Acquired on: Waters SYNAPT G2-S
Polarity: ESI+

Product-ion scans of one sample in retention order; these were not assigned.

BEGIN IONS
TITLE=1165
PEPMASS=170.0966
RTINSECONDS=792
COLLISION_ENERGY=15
153.0697 100
158.0827 65
120.0799 63
128.1426 59
153.0627 47
144.0798 45
117.0537 43
134.0097 43
157.0867 36
104.0572 32
END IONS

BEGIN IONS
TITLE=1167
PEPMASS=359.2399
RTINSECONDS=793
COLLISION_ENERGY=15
359.2375 100
287.1462 6
184.0494 5
257.2265 5
147.0672 5
116.9750 4
175.9823 4
145.0864 4
224.0287 4
317.1647 3
END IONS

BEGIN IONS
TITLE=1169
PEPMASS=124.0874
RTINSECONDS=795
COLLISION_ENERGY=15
124.0881 100
119.9474 32
116.8585 31
108.8595 21
111.9355 19
122.0780 18
118.0893 15
121.9476 15
END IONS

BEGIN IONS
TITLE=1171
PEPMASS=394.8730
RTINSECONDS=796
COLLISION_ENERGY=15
231.1274 100
177.0025 58
174.0887 53
322.0721 53
193.0444 47
364.0878 46
281.1707 42
222.1222 39
201.1109 34
101.1305 32
END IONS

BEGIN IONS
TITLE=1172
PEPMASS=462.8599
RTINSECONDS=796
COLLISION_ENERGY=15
122.9246 100
106.9504 87
280.0468 68
190.9145 64
174.9389 32
357.8104 27
107.9691 23
257.1432 23
258.9021 20
158.9650 18
END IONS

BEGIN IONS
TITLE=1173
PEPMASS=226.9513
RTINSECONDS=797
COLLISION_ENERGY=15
213.1138 100
170.0959 91
159.0956 82
103.0283 40
120.0532 40
172.0755 39
147.0785 36
149.0698 34
171.0787 34
148.0865 30
END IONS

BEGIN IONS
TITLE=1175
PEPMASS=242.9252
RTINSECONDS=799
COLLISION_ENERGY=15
124.0873 100
133.8810 71
124.0843 64
119.0568 50
233.9513 48
159.1649 47
157.0904 46
218.9999 44
182.9467 42
214.9364 41
END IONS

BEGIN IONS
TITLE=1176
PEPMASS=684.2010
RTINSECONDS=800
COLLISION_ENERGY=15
341.0173 100
429.0883 57
221.0849 45
207.0328 40
342.0170 28
147.0661 25
355.0671 22
343.0169 21
281.0517 21
266.9998 21
END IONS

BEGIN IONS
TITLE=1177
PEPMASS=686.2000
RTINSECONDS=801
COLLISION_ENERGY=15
341.0200 100
343.0157 92
430.0903 72
207.0348 66
431.0787 50
342.0145 44
342.0237 39
357.0675 38
431.0880 35
356.0702 34
END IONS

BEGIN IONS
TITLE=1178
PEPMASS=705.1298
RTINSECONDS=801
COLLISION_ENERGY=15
705.1317 100
174.9384 17
684.0248 13
242.9246 11
368.8798 9
112.8950 8
430.9113 7
226.9512 7
436.8567 7
232.8963 6
END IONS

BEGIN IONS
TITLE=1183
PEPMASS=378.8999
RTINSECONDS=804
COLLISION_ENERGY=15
282.8331 100
192.8402 96
186.8623 73
271.0996 69
337.1962 65
148.0904 56
140.9185 53
164.8725 52
324.1464 51
187.0246 48
END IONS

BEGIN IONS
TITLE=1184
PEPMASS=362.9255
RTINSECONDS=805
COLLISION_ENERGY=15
193.0218 100
161.8685 80
216.2755 68
213.0688 67
170.9299 65
344.8646 65
162.9356 64
137.9121 62
134.9452 62
170.9880 56
END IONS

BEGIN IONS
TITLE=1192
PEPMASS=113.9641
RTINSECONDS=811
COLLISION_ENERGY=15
112.3539 100
104.8351 69
109.3542 66
109.6334 66
END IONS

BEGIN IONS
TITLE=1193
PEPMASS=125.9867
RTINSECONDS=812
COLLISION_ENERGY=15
121.1785 100
108.9616 71
113.1141 71
END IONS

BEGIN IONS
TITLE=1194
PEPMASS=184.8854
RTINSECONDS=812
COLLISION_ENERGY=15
107.9147 100
130.1212 84
145.9167 81
100.9561 78
121.8992 75
101.8910 62
147.0647 61
101.9510 59
116.9358 59
148.0853 47
END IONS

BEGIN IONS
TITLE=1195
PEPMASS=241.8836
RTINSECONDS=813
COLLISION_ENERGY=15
172.8630 100
140.8737 96
101.9511 86
128.9127 83
140.9127 76
161.9532 69
183.9119 64
116.9525 59
112.9230 56
139.9090 56
END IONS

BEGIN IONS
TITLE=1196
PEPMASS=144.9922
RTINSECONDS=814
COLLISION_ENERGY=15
117.0596 100
111.8505 97
104.0115 86
END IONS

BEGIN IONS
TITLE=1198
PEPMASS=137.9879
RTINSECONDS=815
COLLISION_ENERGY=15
105.1282 100
132.8782 59
130.9973 22
131.8430 22
123.0429 19
107.8928 18
111.9428 18
END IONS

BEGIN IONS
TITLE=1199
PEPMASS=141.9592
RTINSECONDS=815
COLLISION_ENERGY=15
108.5931 100
136.4268 11
139.8018 10
132.4684 7
109.0552 6
END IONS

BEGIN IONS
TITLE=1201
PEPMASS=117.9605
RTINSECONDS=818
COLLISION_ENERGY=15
118.0834 100
END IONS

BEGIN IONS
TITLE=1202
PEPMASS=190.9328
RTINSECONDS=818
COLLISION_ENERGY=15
135.1424 100
111.9691 97
153.9133 82
105.0707 79
159.0819 62
141.8652 59
112.9670 49
113.9638 41
132.9050 38
END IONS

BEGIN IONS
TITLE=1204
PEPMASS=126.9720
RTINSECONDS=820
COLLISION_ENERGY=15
111.7159 100
117.6423 98
115.3728 90
122.4116 71
113.9633 66
120.6183 51
121.7634 46
107.1434 44
END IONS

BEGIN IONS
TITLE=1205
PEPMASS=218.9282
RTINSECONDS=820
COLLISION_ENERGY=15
136.9300 100
118.9188 60
213.8560 41
118.9230 40
211.1697 39
187.8568 38
207.8837 38
138.9793 30
140.9254 30
191.0818 25
END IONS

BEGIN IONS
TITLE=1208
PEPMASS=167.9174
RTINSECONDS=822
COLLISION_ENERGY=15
131.0842 100
126.9628 16
133.9124 15
116.9298 14
130.9561 13
100.9562 9
130.9642 9
112.9567 8
117.0703 8
END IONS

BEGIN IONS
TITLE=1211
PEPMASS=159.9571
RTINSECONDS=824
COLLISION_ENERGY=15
120.0465 100
119.0472 66
112.9550 61
117.9363 29
END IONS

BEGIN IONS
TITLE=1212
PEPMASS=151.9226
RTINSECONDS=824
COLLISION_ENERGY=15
113.9645 100
127.7900 14
105.8517 14
END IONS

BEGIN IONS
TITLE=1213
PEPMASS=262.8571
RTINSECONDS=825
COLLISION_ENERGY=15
151.9223 100
133.9138 86
132.9035 50
148.9172 13
195.9125 13
158.8972 11
130.9096 10
111.0798 10
168.9227 9
131.9123 9
END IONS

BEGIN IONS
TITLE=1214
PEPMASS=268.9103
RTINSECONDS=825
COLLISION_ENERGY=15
105.9372 100
132.9044 45
174.9056 39
133.9037 32
114.0680 25
167.8694 23
227.9449 21
144.0074 19
229.8434 19
140.8757 18
END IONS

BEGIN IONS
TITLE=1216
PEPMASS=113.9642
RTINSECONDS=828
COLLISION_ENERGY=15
110.4887 100
110.4470 77
111.2062 64
102.8721 50
END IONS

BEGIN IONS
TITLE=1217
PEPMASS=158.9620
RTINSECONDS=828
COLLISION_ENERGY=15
107.0510 100
149.0042 74
104.9243 45
117.9587 37
END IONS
